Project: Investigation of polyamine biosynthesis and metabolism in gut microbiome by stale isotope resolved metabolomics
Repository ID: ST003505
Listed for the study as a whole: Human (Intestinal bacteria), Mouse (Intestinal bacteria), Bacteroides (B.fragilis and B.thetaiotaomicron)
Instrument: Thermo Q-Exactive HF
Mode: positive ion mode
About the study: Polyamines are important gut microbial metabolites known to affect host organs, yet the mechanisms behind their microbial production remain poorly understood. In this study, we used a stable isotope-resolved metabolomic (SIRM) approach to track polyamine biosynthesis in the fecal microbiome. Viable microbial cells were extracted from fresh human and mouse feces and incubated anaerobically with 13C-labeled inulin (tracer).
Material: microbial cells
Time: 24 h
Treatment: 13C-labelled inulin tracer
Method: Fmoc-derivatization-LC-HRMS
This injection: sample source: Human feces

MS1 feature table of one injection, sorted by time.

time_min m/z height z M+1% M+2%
21.53 87.0809 9.8e5 - - -
21.53 97.1015 9.3e5 - - -
21.53 176.9716 7.7e5 - - -
21.53 111.1169 7.2e5 1 10 -
21.53 300.0602 6.6e5 - - -
21.53 127.1117 6.2e5 - - -
21.53 108.5177 6.0e5 - - -
21.53 148.9768 5.0e5 - - -
21.53 146.9611 4.8e5 - - -
21.53 80.0500 4.8e5 - - -
21.57 106.9921 1.2e6 - - -
21.58 153.1271 2.6e6 - - -
21.58 371.1005 2.4e6 1 26 17
21.58 91.0393 2.4e6 1 4 4
21.58 101.0963 1.8e6 - - -
21.58 83.0860 1.0e6 - - -
21.58 85.0652 1.0e6 - - -
21.58 111.1169 6.3e5 - - -
21.58 391.2834 6.2e5 1 34 -
21.58 299.0785 5.8e5 - - -
21.58 87.0445 5.7e5 - - -
21.58 115.9641 1.4e6 - - -
21.58 136.0213 1.2e6 - - -
21.58 107.0856 1.1e6 - - -
21.61 100.5101 6.8e5 - - -
21.62 79.0548 2.3e6 - - -
21.62 105.0530 6.2e5 - - -
21.62 95.0858 6.0e5 - - -
21.62 109.1012 4.9e5 1 12 -
21.74 98.5124 1.1e6 - - -
21.75 107.0856 1.7e6 1 9 -
21.75 92.0624 1.2e6 - - -
21.75 280.1620 5.0e5 - - -
21.75 80.0500 6.1e5 - - -
21.77 101.0964 2.4e6 1 7 -
21.77 85.0653 1.3e6 - - -
21.77 97.1015 1.3e6 - - -
21.77 97.0651 6.4e5 - - -
21.77 103.0756 6.1e5 - - -
21.77 102.0916 4.8e5 - - -
